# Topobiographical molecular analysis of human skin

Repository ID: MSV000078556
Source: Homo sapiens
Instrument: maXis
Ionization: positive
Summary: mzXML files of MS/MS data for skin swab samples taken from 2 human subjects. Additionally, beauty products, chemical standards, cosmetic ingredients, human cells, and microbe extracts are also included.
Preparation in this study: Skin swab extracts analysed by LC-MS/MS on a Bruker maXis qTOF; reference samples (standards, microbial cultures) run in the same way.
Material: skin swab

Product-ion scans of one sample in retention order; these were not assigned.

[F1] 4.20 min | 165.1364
- 105.032(100%)
- 105.073(6%)
- 106.037(11%)
- 109.103(7%)
- 111.114(13%)
- 120.058(6%)
- 121.097(6%)
- 122.102(5%)
- 122.990(5%)
- 124.079(8%)
- 129.020(6%)
- 129.059(7%)
- 133.053(6%)
- 136.051(6%)
- 136.067(5%)
- 138.125(21%)
- 138.981(6%)
- 145.006(5%)
- 147.120(6%)
- 149.039(5%)
- 153.088(6%)
- 163.075(32%)

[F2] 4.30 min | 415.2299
- 125.093(8%)
- 143.105(5%)
- 171.097(14%)
- 177.046(6%)
- 183.101(5%)
- 189.109(10%)
- 227.126(22%)
- 228.129(5%)
- 235.132(6%)
- 261.106(8%)
- 287.111(4%)
- 310.192(4%)
- 365.186(4%)
- 376.257(5%)
- 379.248(6%)
- 381.226(6%)
- 383.250(4%)
- 385.124(4%)
- 395.213(6%)
- 398.224(5%)
- 401.217(4%)
- 415.229(100%)

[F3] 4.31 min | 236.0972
- 105.032(55%)
- 105.052(6%)
- 115.075(6%)
- 117.091(12%)
- 123.008(5%)
- 125.092(7%)
- 136.039(5%)
- 153.053(8%)
- 163.074(100%)
- 164.075(12%)
- 177.084(6%)
- 195.082(8%)
- 195.101(8%)
- 201.080(12%)
- 203.173(7%)
- 207.098(8%)
- 217.125(7%)
- 223.107(6%)
- 229.075(7%)
- 234.082(24%)
- 234.149(8%)
- 236.094(11%)

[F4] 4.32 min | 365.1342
- 125.058(4%)
- 138.099(2%)
- 183.068(3%)
- 183.106(2%)
- 184.065(4%)
- 189.111(3%)
- 190.112(3%)
- 195.099(3%)
- 227.111(3%)
- 231.174(3%)
- 238.078(3%)
- 243.095(3%)
- 256.050(2%)
- 268.138(2%)
- 273.200(3%)
- 277.210(4%)
- 285.221(2%)
- 287.121(3%)
- 345.186(5%)
- 349.132(4%)
- 363.207(8%)
- 365.135(100%)

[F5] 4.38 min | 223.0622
- 107.084(28%)
- 120.985(24%)
- 135.079(31%)
- 136.028(27%)
- 137.031(31%)
- 147.034(24%)
- 152.059(25%)
- 155.109(23%)
- 160.962(27%)
- 169.001(24%)
- 185.108(23%)
- 191.000(32%)
- 193.093(26%)
- 197.000(29%)
- 203.088(25%)
- 207.032(100%)
- 207.142(55%)
- 208.032(40%)
- 209.009(25%)
- 210.011(33%)
- 216.980(24%)
- 223.064(41%)

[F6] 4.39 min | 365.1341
- 97.058(2%)
- 106.080(2%)
- 151.094(2%)
- 167.070(2%)
- 178.078(3%)
- 183.119(3%)
- 199.034(3%)
- 204.086(2%)
- 205.042(2%)
- 207.099(2%)
- 217.155(2%)
- 219.099(2%)
- 227.060(2%)
- 267.127(3%)
- 278.193(2%)
- 291.168(3%)
- 293.132(2%)
- 349.247(2%)
- 363.173(4%)
- 363.210(7%)
- 363.247(2%)
- 365.135(100%)

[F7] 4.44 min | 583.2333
- 95.056(9%)
- 100.076(9%)
- 105.072(9%)
- 107.088(9%)
- 117.068(11%)
- 123.083(9%)
- 133.086(17%)
- 143.084(13%)
- 144.077(9%)
- 167.076(9%)
- 171.072(9%)
- 225.093(9%)
- 263.164(9%)
- 267.150(10%)
- 278.160(11%)
- 289.156(9%)
- 333.212(9%)
- 524.238(10%)
- 580.351(17%)
- 581.305(16%)
- 581.365(16%)
- 583.232(100%)

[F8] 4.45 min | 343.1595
- 105.033(58%)
- 123.077(7%)
- 127.074(8%)
- 147.082(5%)
- 148.055(6%)
- 153.095(5%)
- 163.075(100%)
- 164.076(13%)
- 165.118(6%)
- 175.113(5%)
- 189.107(5%)
- 190.113(6%)
- 208.102(6%)
- 225.057(6%)
- 227.075(6%)
- 247.158(6%)
- 291.193(7%)
- 293.121(5%)
- 323.219(5%)
- 324.188(8%)
- 326.160(5%)
- 341.188(5%)

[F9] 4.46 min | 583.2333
- 91.048(5%)
- 104.058(6%)
- 117.068(7%)
- 133.021(6%)
- 143.083(17%)
- 159.116(5%)
- 202.134(6%)
- 267.157(6%)
- 298.109(6%)
- 342.183(7%)
- 347.185(7%)
- 373.040(6%)
- 382.194(6%)
- 389.220(6%)
- 391.204(6%)
- 394.233(6%)
- 423.258(6%)
- 563.351(6%)
- 568.283(6%)
- 580.342(11%)
- 581.359(20%)
- 583.237(100%)

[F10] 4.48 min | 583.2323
- 95.049(8%)
- 116.963(7%)
- 143.085(11%)
- 175.026(7%)
- 211.134(13%)
- 241.124(7%)
- 255.152(9%)
- 261.123(8%)
- 267.146(10%)
- 289.193(9%)
- 297.148(7%)
- 345.185(11%)
- 350.218(8%)
- 411.189(7%)
- 413.761(10%)
- 421.684(7%)
- 427.251(8%)
- 531.315(7%)
- 533.295(9%)
- 580.346(18%)
- 581.354(20%)
- 583.233(100%)

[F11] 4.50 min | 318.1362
- 105.032(11%)
- 117.072(10%)
- 133.067(10%)
- 149.061(22%)
- 150.063(16%)
- 177.087(22%)
- 186.172(9%)
- 199.075(16%)
- 211.076(22%)
- 212.075(19%)
- 213.088(10%)
- 233.113(11%)
- 239.107(9%)
- 272.036(9%)
- 281.152(100%)
- 281.206(13%)
- 282.155(28%)
- 299.185(17%)
- 300.188(13%)
- 303.206(12%)
- 316.188(13%)
- 318.137(31%)

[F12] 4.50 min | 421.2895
- 109.064(9%)
- 149.056(9%)
- 157.079(9%)
- 162.099(10%)
- 181.123(10%)
- 207.091(10%)
- 228.122(9%)
- 235.023(9%)
- 261.021(9%)
- 261.111(9%)
- 269.217(9%)
- 274.083(9%)
- 280.106(9%)
- 309.104(10%)
- 375.062(9%)
- 383.114(22%)
- 401.235(12%)
- 402.207(9%)
- 402.250(9%)
- 419.240(19%)
- 419.268(53%)
- 421.291(100%)

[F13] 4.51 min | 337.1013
- 95.049(4%)
- 151.111(7%)
- 152.029(5%)
- 167.109(5%)
- 168.059(5%)
- 175.148(4%)
- 177.087(4%)
- 181.123(5%)
- 223.155(4%)
- 254.985(4%)
- 275.253(4%)
- 277.143(5%)
- 289.163(5%)
- 293.213(5%)
- 296.121(5%)
- 297.145(5%)
- 316.104(5%)
- 319.128(5%)
- 319.229(5%)
- 335.183(9%)
- 335.218(6%)
- 337.102(100%)

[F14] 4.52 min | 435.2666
- 106.037(8%)
- 159.111(8%)
- 175.153(8%)
- 209.148(8%)
- 219.126(8%)
- 224.089(8%)
- 227.125(12%)
- 229.142(16%)
- 245.137(19%)
- 247.038(7%)
- 263.090(9%)
- 326.099(8%)
- 344.253(9%)
- 354.188(7%)
- 359.193(8%)
- 377.233(7%)
- 399.239(17%)
- 399.287(10%)
- 401.232(10%)
- 433.212(14%)
- 433.258(21%)
- 435.269(100%)

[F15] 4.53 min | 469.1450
- 105.034(1%)
- 137.057(2%)
- 143.106(1%)
- 207.079(1%)
- 247.119(1%)
- 261.108(7%)
- 262.113(1%)
- 287.134(1%)
- 289.139(1%)
- 299.167(1%)
- 314.151(1%)
- 377.156(1%)
- 415.293(1%)
- 416.256(1%)
- 417.249(1%)
- 433.297(1%)
- 435.272(2%)
- 466.273(2%)
- 467.216(1%)
- 467.230(2%)
- 467.258(2%)
- 469.145(100%)

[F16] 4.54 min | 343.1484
- 95.045(4%)
- 105.032(30%)
- 106.037(4%)
- 111.079(6%)
- 121.103(5%)
- 141.099(5%)
- 143.090(4%)
- 155.104(5%)
- 163.074(100%)
- 164.077(16%)
- 165.131(5%)
- 167.104(6%)
- 183.063(4%)
- 190.110(6%)
- 212.128(4%)
- 227.127(4%)
- 240.230(44%)
- 241.233(11%)
- 283.020(4%)
- 283.186(5%)
- 312.163(4%)
- 341.260(4%)

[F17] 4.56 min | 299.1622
- 95.085(8%)
- 107.048(50%)
- 108.050(13%)
- 109.099(7%)
- 116.997(8%)
- 121.104(7%)
- 155.108(8%)
- 159.059(8%)
- 177.135(9%)
- 213.114(7%)
- 225.051(8%)
- 227.041(8%)
- 231.059(8%)
- 233.827(8%)
- 237.054(8%)
- 240.231(100%)
- 241.235(17%)
- 257.243(10%)
- 261.177(8%)
- 281.202(8%)
- 283.042(8%)
- 283.183(7%)

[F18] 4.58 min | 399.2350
- 103.039(11%)
- 103.943(12%)
- 105.034(19%)
- 106.072(11%)
- 108.088(11%)
- 117.066(14%)
- 151.131(10%)
- 155.108(19%)
- 171.100(25%)
- 171.124(12%)
- 189.113(15%)
- 193.055(10%)
- 209.123(12%)
- 227.125(55%)
- 237.146(11%)
- 238.170(11%)
- 345.225(11%)
- 361.197(13%)
- 363.214(12%)
- 366.234(11%)
- 381.234(19%)
- 399.234(100%)

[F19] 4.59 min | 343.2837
- 105.032(22%)
- 163.074(32%)
- 164.074(4%)
- 227.063(3%)
- 240.230(100%)
- 241.234(19%)
- 309.198(3%)

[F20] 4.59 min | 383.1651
- 107.092(8%)
- 111.045(7%)
- 121.101(18%)
- 122.099(8%)
- 143.073(9%)
- 162.135(7%)
- 174.013(9%)
- 175.148(7%)
- 205.121(7%)
- 213.169(7%)
- 236.100(8%)
- 259.099(7%)
- 275.217(8%)
- 293.216(12%)
- 323.142(42%)
- 324.150(10%)
- 329.115(9%)
- 345.245(9%)
- 366.122(8%)
- 367.237(8%)
- 381.187(12%)
- 383.165(100%)

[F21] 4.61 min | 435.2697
- 117.068(9%)
- 119.085(12%)
- 125.092(8%)
- 172.106(8%)
- 225.115(10%)
- 227.127(31%)
- 229.138(11%)
- 245.078(12%)
- 245.135(10%)
- 251.165(9%)
- 263.116(8%)
- 264.149(9%)
- 293.142(8%)
- 316.120(8%)
- 339.672(8%)
- 377.218(14%)
- 385.179(14%)
- 399.236(31%)
- 400.240(20%)
- 417.260(11%)
- 433.250(33%)
- 435.271(100%)

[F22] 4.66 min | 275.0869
- 91.050(7%)
- 105.034(11%)
- 115.055(7%)
- 120.948(7%)
- 127.072(6%)
- 159.121(6%)
- 167.099(7%)
- 177.167(7%)
- 183.095(6%)
- 193.079(7%)
- 200.079(7%)
- 202.128(8%)
- 212.105(7%)
- 216.933(7%)
- 225.069(7%)
- 234.100(7%)
- 238.084(7%)
- 255.036(7%)
- 256.126(6%)
- 257.190(7%)
- 273.166(7%)
- 275.088(100%)

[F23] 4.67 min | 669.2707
- 95.048(11%)
- 123.079(11%)
- 141.069(11%)
- 142.069(10%)
- 143.085(15%)
- 144.080(9%)
- 154.079(13%)
- 157.096(10%)
- 163.114(10%)
- 169.100(19%)
- 185.130(11%)
- 216.128(9%)
- 227.139(11%)
- 228.146(9%)
- 285.174(9%)
- 353.178(12%)
- 434.051(9%)
- 512.859(9%)
- 540.321(9%)
- 666.362(12%)
- 667.268(11%)
- 669.275(100%)

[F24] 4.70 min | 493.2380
- 97.097(3%)
- 143.104(3%)
- 157.097(5%)
- 163.111(3%)
- 205.121(3%)
- 209.158(6%)
- 230.153(4%)
- 246.080(3%)
- 247.091(3%)
- 264.059(3%)
- 273.166(5%)
- 274.172(3%)
- 395.281(3%)
- 403.748(4%)
- 429.131(5%)
- 453.254(3%)
- 455.318(4%)
- 477.337(4%)
- 478.268(3%)
- 491.250(5%)
- 491.293(5%)
- 493.240(100%)

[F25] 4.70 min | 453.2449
- 105.070(7%)
- 119.043(7%)
- 125.101(7%)
- 192.111(7%)
- 209.116(9%)
- 211.113(7%)
- 227.127(12%)
- 233.152(8%)
- 283.153(11%)
- 290.147(7%)
- 295.188(7%)
- 351.213(8%)
- 355.244(8%)
- 361.219(7%)
- 364.074(7%)
- 365.179(7%)
- 419.273(10%)
- 432.160(10%)
- 451.191(13%)
- 451.221(16%)
- 451.270(15%)
- 453.247(100%)

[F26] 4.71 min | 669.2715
- 127.074(6%)
- 128.058(6%)
- 130.075(7%)
- 155.087(9%)
- 169.104(9%)
- 175.111(6%)
- 187.128(6%)
- 191.101(8%)
- 201.129(6%)
- 211.105(7%)
- 227.130(9%)
- 256.142(6%)
- 280.257(8%)
- 316.284(24%)
- 344.198(6%)
- 369.165(8%)
- 395.486(6%)
- 395.739(6%)
- 407.741(8%)
- 507.788(6%)
- 666.349(9%)
- 669.271(100%)

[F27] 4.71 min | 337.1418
- 107.045(23%)
- 116.057(38%)
- 127.108(22%)
- 135.118(24%)
- 153.147(30%)
- 190.098(31%)
- 191.109(21%)
- 236.103(24%)
- 237.112(22%)
- 245.158(23%)
- 248.161(21%)
- 251.095(21%)
- 253.033(26%)
- 255.195(23%)
- 278.007(21%)
- 279.202(24%)
- 295.130(33%)
- 299.195(23%)
- 301.161(38%)
- 319.285(24%)
- 335.181(34%)
- 335.217(100%)

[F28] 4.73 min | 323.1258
- 105.033(50%)
- 106.036(8%)
- 123.078(9%)
- 131.048(9%)
- 155.107(10%)
- 177.090(100%)
- 178.092(25%)
- 201.109(13%)
- 217.083(18%)
- 227.072(20%)
- 229.084(53%)
- 230.086(17%)
- 239.082(7%)
- 241.075(8%)
- 265.188(7%)
- 281.119(8%)
- 289.179(12%)
- 305.117(7%)
- 307.194(12%)
- 321.106(7%)
- 321.134(9%)
- 323.126(36%)

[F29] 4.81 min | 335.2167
- 106.033(3%)
- 110.102(2%)
- 120.075(2%)
- 123.037(2%)
- 131.083(2%)
- 145.106(1%)
- 149.059(5%)
- 150.061(4%)
- 161.091(2%)
- 171.099(1%)
- 175.106(2%)
- 176.107(1%)
- 183.132(2%)
- 185.067(2%)
- 194.103(2%)
- 200.137(1%)
- 250.157(1%)
- 279.225(2%)
- 299.203(2%)
- 317.209(2%)
- 333.199(12%)
- 335.218(100%)

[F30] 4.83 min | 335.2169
- 105.034(6%)
- 113.093(4%)
- 122.924(5%)
- 149.058(12%)
- 150.060(6%)
- 151.098(7%)
- 153.019(5%)
- 153.088(5%)
- 155.084(5%)
- 155.107(5%)
- 165.127(4%)
- 171.124(5%)
- 178.086(4%)
- 196.077(4%)
- 223.167(4%)
- 271.211(4%)
- 291.124(4%)
- 315.156(4%)
- 316.277(8%)
- 333.202(42%)
- 333.259(4%)
- 335.217(100%)

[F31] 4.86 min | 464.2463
- 91.051(17%)
- 105.068(23%)
- 109.103(10%)
- 119.084(13%)
- 127.115(11%)
- 147.116(100%)
- 148.120(22%)
- 165.128(10%)
- 187.090(10%)
- 207.138(40%)
- 208.136(16%)
- 227.145(10%)
- 229.076(11%)
- 261.151(10%)
- 284.104(10%)
- 313.102(13%)
- 314.130(10%)
- 327.176(16%)
- 387.202(60%)
- 388.210(13%)
- 389.205(14%)
- 461.247(16%)

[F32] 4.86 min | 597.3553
- 107.082(10%)
- 151.002(10%)
- 161.096(8%)
- 162.130(9%)
- 174.102(9%)
- 181.153(9%)
- 242.045(10%)
- 253.059(9%)
- 267.165(9%)
- 270.125(9%)
- 279.159(13%)
- 281.136(9%)
- 309.177(9%)
- 325.227(9%)
- 337.103(10%)
- 378.149(9%)
- 391.735(9%)
- 489.296(9%)
- 582.274(11%)
- 595.261(10%)
- 595.328(25%)
- 597.358(100%)

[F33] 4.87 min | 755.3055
- 105.070(7%)
- 121.062(6%)
- 123.079(6%)
- 129.073(8%)
- 131.082(8%)
- 141.067(6%)
- 149.061(6%)
- 167.083(11%)
- 180.092(6%)
- 185.091(6%)
- 185.131(5%)
- 191.105(6%)
- 195.114(7%)
- 202.124(5%)
- 236.149(6%)
- 245.140(6%)
- 351.205(6%)
- 365.131(6%)
- 396.184(5%)
- 475.228(5%)
- 753.358(5%)
- 755.309(100%)

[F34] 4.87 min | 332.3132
- 105.032(24%)
- 112.841(4%)
- 120.911(7%)
- 149.059(100%)
- 157.082(5%)
- 173.116(4%)
- 196.005(4%)
- 196.091(4%)
- 197.114(4%)
- 235.169(5%)
- 237.091(6%)
- 249.042(5%)
- 249.099(5%)
- 251.131(4%)
- 254.125(5%)
- 279.230(6%)
- 286.098(5%)
- 295.179(5%)
- 296.251(5%)
- 313.196(5%)
- 315.159(6%)
- 332.315(59%)

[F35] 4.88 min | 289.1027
- 95.085(24%)
- 113.059(52%)
- 119.080(24%)
- 121.102(24%)
- 122.106(23%)
- 125.101(30%)
- 151.143(24%)
- 159.076(26%)
- 159.114(25%)
- 176.070(24%)
- 177.050(24%)
- 189.072(26%)
- 201.112(46%)
- 217.032(24%)
- 223.093(24%)
- 253.177(40%)
- 264.983(30%)
- 268.132(26%)
- 273.166(29%)
- 287.191(25%)
- 287.235(30%)
- 289.102(100%)

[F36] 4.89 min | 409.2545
- 107.088(6%)
- 109.068(13%)
- 125.092(6%)
- 135.086(6%)
- 155.082(7%)
- 157.099(6%)
- 159.121(8%)
- 177.088(7%)
- 216.125(6%)
- 223.133(10%)
- 239.156(6%)
- 251.045(8%)
- 275.164(6%)
- 298.954(6%)
- 307.209(7%)
- 336.189(7%)
- 357.232(7%)
- 377.221(7%)
- 387.171(6%)
- 407.196(14%)
- 407.245(10%)
- 409.254(100%)

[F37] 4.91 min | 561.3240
- 153.090(14%)
- 195.094(14%)
- 213.113(28%)
- 227.126(66%)
- 231.121(28%)
- 245.137(43%)
- 355.212(26%)
- 356.202(15%)
- 369.221(26%)
- 373.220(81%)
- 374.222(28%)
- 387.239(68%)
- 388.240(34%)
- 401.216(66%)
- 415.232(17%)
- 441.238(15%)
- 525.304(66%)
- 526.311(18%)
- 543.311(100%)
- 544.319(58%)
- 559.317(26%)
- 561.332(54%)

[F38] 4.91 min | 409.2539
- 105.033(12%)
- 106.037(8%)
- 114.104(9%)
- 119.084(8%)
- 123.121(8%)
- 136.079(9%)
- 161.099(8%)
- 163.078(8%)
- 187.112(11%)
- 205.056(9%)
- 209.124(9%)
- 210.141(9%)
- 259.193(8%)
- 263.077(9%)
- 282.213(8%)
- 351.219(8%)
- 371.149(8%)
- 373.239(11%)
- 391.235(11%)
- 394.277(9%)
- 407.240(18%)
- 409.254(100%)

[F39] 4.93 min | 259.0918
- 96.997(49%)
- 113.059(36%)
- 115.049(40%)
- 117.092(38%)
- 121.102(87%)
- 133.087(49%)
- 141.090(40%)
- 150.979(40%)
- 161.129(56%)
- 164.074(36%)
- 211.199(36%)
- 239.199(42%)
- 241.180(47%)
- 242.126(42%)
- 249.149(36%)
- 257.244(64%)
- 259.089(100%)

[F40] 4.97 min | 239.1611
- 95.086(7%)
- 105.032(35%)
- 106.035(7%)
- 111.119(6%)
- 121.067(6%)
- 135.079(6%)
- 145.098(7%)
- 152.113(7%)
- 155.060(7%)
- 161.086(7%)
- 163.074(100%)
- 164.077(14%)
- 177.087(7%)
- 185.045(9%)
- 195.107(10%)
- 203.102(7%)
- 208.125(7%)
- 218.144(8%)
- 222.150(8%)
- 225.144(6%)
- 229.108(7%)
- 239.161(31%)

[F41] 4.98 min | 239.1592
- 105.033(31%)
- 106.035(7%)
- 107.038(6%)
- 109.066(7%)
- 111.045(5%)
- 121.101(5%)
- 137.097(5%)
- 163.074(100%)
- 164.074(17%)
- 173.049(6%)
- 175.079(8%)
- 175.153(7%)
- 179.143(6%)
- 185.135(5%)
- 194.158(6%)
- 196.013(6%)
- 199.067(5%)
- 207.025(7%)
- 209.064(6%)
- 227.057(7%)
- 239.159(35%)

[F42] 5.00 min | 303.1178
- 112.125(2%)
- 125.058(2%)
- 134.105(2%)
- 150.055(2%)
- 158.075(2%)
- 160.078(2%)
- 179.104(2%)
- 181.087(4%)
- 183.017(2%)
- 206.093(2%)
- 208.099(2%)
- 226.102(2%)
- 227.108(2%)
- 231.101(2%)
- 242.107(2%)
- 265.139(2%)
- 274.109(2%)
- 280.213(2%)
- 285.153(2%)
- 301.139(16%)
- 301.174(2%)
- 303.119(100%)

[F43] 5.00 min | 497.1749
- 91.056(4%)
- 123.084(5%)
- 151.060(5%)
- 153.125(5%)
- 209.038(5%)
- 215.176(4%)
- 237.131(4%)
- 250.094(6%)
- 253.122(7%)
- 261.107(29%)
- 337.181(5%)
- 341.158(5%)
- 387.121(5%)
- 444.266(5%)
- 448.261(5%)
- 463.304(8%)
- 479.211(8%)
- 481.299(5%)
- 486.222(5%)
- 494.286(5%)
- 495.274(6%)
- 497.174(100%)

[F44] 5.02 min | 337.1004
- 126.056(3%)
- 137.094(3%)
- 139.078(3%)
- 141.123(3%)
- 155.040(3%)
- 159.116(3%)
- 181.088(3%)
- 182.109(3%)
- 200.839(3%)
- 206.128(3%)
- 220.086(2%)
- 231.171(3%)
- 257.142(3%)
- 269.113(3%)
- 274.133(3%)
- 283.173(3%)
- 290.157(3%)
- 303.218(3%)
- 313.073(2%)
- 317.192(3%)
- 335.217(11%)
- 337.102(100%)

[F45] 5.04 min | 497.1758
- 125.094(2%)
- 177.090(2%)
- 187.110(2%)
- 193.122(2%)
- 207.131(2%)
- 209.155(3%)
- 216.029(2%)
- 218.153(2%)
- 261.106(16%)
- 262.109(3%)
- 293.209(2%)
- 295.185(2%)
- 303.188(3%)
- 322.187(2%)
- 326.128(2%)
- 381.077(2%)
- 445.336(2%)
- 459.323(2%)
- 463.305(3%)
- 495.251(2%)
- 495.285(2%)
- 497.176(100%)

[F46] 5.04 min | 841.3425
- 105.071(9%)
- 117.068(8%)
- 123.078(6%)
- 129.068(16%)
- 131.083(9%)
- 143.106(6%)
- 195.114(6%)
- 209.133(6%)
- 217.102(6%)
- 221.128(17%)
- 262.172(7%)
- 281.150(9%)
- 319.171(6%)
- 464.269(7%)
- 481.218(7%)
- 534.156(7%)
- 541.235(8%)
- 542.243(7%)
- 629.356(7%)
- 838.418(7%)
- 838.498(7%)
- 841.345(100%)

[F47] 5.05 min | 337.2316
- 90.040(4%)
- 101.058(5%)
- 105.032(5%)
- 105.069(5%)
- 135.113(4%)
- 156.066(4%)
- 162.097(4%)
- 177.121(5%)
- 179.063(6%)
- 187.142(4%)
- 189.059(5%)
- 197.117(6%)
- 226.117(5%)
- 299.126(4%)
- 299.197(6%)
- 301.224(4%)
- 303.229(7%)
- 310.150(5%)
- 319.125(5%)
- 321.159(7%)
- 335.216(17%)
- 337.233(100%)

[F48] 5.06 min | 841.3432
- 105.068(9%)
- 131.085(8%)
- 147.079(5%)
- 167.084(4%)
- 179.087(7%)
- 181.099(9%)
- 187.113(6%)
- 195.118(7%)
- 211.144(5%)
- 219.117(8%)
- 221.124(5%)
- 261.167(5%)
- 268.292(4%)
- 279.169(15%)
- 339.194(5%)
- 531.325(4%)
- 541.242(7%)
- 601.257(6%)
- 721.325(5%)
- 806.500(5%)
- 839.323(5%)
- 841.345(100%)

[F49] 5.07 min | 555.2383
- 117.069(4%)
- 131.086(4%)
- 143.105(9%)
- 145.099(6%)
- 153.092(7%)
- 165.093(4%)
- 211.135(3%)
- 227.127(8%)
- 228.130(4%)
- 279.155(5%)
- 291.200(4%)
- 293.203(4%)
- 337.100(5%)
- 456.262(4%)
- 521.342(5%)
- 521.364(5%)
- 522.352(6%)
- 523.354(4%)
- 536.314(4%)
- 537.330(4%)
- 553.298(5%)
- 555.240(100%)

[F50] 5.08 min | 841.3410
- 117.074(4%)
- 129.066(5%)
- 130.072(4%)
- 143.084(6%)
- 167.086(5%)
- 185.098(4%)
- 193.100(4%)
- 221.131(5%)
- 239.146(5%)
- 339.198(4%)
- 341.200(5%)
- 361.175(4%)
- 395.245(3%)
- 481.234(3%)
- 482.235(4%)
- 499.226(4%)
- 527.349(5%)
- 541.231(5%)
- 601.265(4%)
- 839.343(3%)
- 839.430(5%)
- 841.345(100%)

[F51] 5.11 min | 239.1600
- 105.032(38%)
- 106.036(10%)
- 115.081(7%)
- 119.082(11%)
- 122.106(7%)
- 127.108(5%)
- 129.074(5%)
- 163.074(100%)
- 164.074(11%)
- 165.074(6%)
- 169.011(7%)
- 181.084(6%)
- 183.058(6%)
- 203.085(6%)
- 207.171(6%)
- 223.099(7%)
- 228.011(6%)
- 231.029(6%)
- 237.121(8%)
- 239.159(36%)

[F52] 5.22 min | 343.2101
- 93.071(5%)
- 105.032(30%)
- 106.039(5%)
- 107.039(5%)
- 120.075(5%)
- 154.076(8%)
- 163.074(100%)
- 164.079(20%)
- 165.085(5%)
- 167.112(5%)
- 169.037(5%)
- 171.097(9%)
- 183.136(5%)
- 209.119(6%)
- 225.218(17%)
- 275.042(6%)
- 278.186(5%)
- 278.281(11%)
- 288.264(6%)
- 308.294(65%)
- 309.294(16%)
- 326.301(7%)

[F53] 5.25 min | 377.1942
- 105.032(15%)
- 106.038(4%)
- 107.067(3%)
- 111.043(4%)
- 121.103(2%)
- 123.043(4%)
- 129.054(3%)
- 131.052(3%)
- 147.084(3%)
- 159.802(3%)
- 177.090(33%)
- 178.093(3%)
- 183.100(8%)
- 201.109(10%)
- 226.078(3%)
- 231.113(3%)
- 255.159(4%)
- 261.146(3%)
- 323.169(3%)
- 343.232(3%)
- 375.215(3%)
- 377.195(100%)

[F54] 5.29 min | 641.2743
- 105.070(8%)
- 115.055(6%)
- 117.069(11%)
- 129.066(7%)
- 143.083(6%)
- 199.147(10%)
- 277.211(6%)
- 311.199(6%)
- 331.187(15%)
- 333.208(6%)
- 335.217(16%)
- 405.220(5%)
- 448.202(7%)
- 453.241(6%)
- 581.242(7%)
- 606.357(6%)
- 625.340(6%)
- 638.304(6%)
- 638.337(6%)
- 639.330(12%)
- 639.441(6%)
- 641.278(100%)

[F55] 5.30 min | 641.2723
- 91.053(7%)
- 103.049(5%)
- 105.067(6%)
- 107.049(9%)
- 143.084(9%)
- 161.091(8%)
- 184.128(6%)
- 227.128(8%)
- 282.278(10%)
- 283.283(7%)
- 319.194(8%)
- 321.103(6%)
- 331.189(6%)
- 335.227(7%)
- 337.280(6%)
- 343.153(7%)
- 464.690(6%)
- 516.205(6%)
- 638.263(10%)
- 639.275(7%)
- 639.311(11%)
- 641.277(100%)

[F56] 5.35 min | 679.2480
- 149.064(4%)
- 184.073(4%)
- 337.103(44%)
- 338.106(12%)
- 362.328(4%)
- 365.134(100%)
- 365.192(6%)
- 365.222(3%)
- 366.139(31%)
- 367.139(3%)
- 367.208(3%)

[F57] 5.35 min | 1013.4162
- 115.053(9%)
- 117.069(12%)
- 129.070(9%)
- 143.085(12%)
- 183.119(10%)
- 201.125(13%)
- 285.158(9%)
- 331.198(9%)
- 332.201(9%)
- 333.181(11%)
- 388.710(9%)
- 391.218(19%)
- 473.230(12%)
- 533.246(15%)
- 593.271(13%)
- 653.283(15%)
- 713.318(12%)
- 749.758(10%)
- 773.336(13%)
- 833.375(10%)
- 1009.469(9%)
- 1013.420(100%)

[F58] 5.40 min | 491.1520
- 105.032(15%)
- 106.036(4%)
- 149.058(15%)
- 160.987(3%)
- 197.015(3%)
- 249.041(4%)
- 267.051(4%)
- 285.061(3%)
- 334.095(100%)
- 335.096(11%)
- 371.080(5%)
- 475.105(13%)
- 476.110(5%)
- 489.309(4%)

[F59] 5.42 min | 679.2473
- 337.102(45%)
- 338.107(15%)
- 365.134(100%)
- 366.138(23%)
- 367.137(3%)

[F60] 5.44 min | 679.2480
- 133.102(4%)
- 219.096(4%)
- 335.221(4%)
- 337.103(62%)
- 338.109(11%)
- 339.109(3%)
- 353.218(4%)
- 365.134(100%)
- 366.136(26%)
- 367.139(6%)
- 376.006(3%)
- 677.363(6%)
- 677.403(3%)
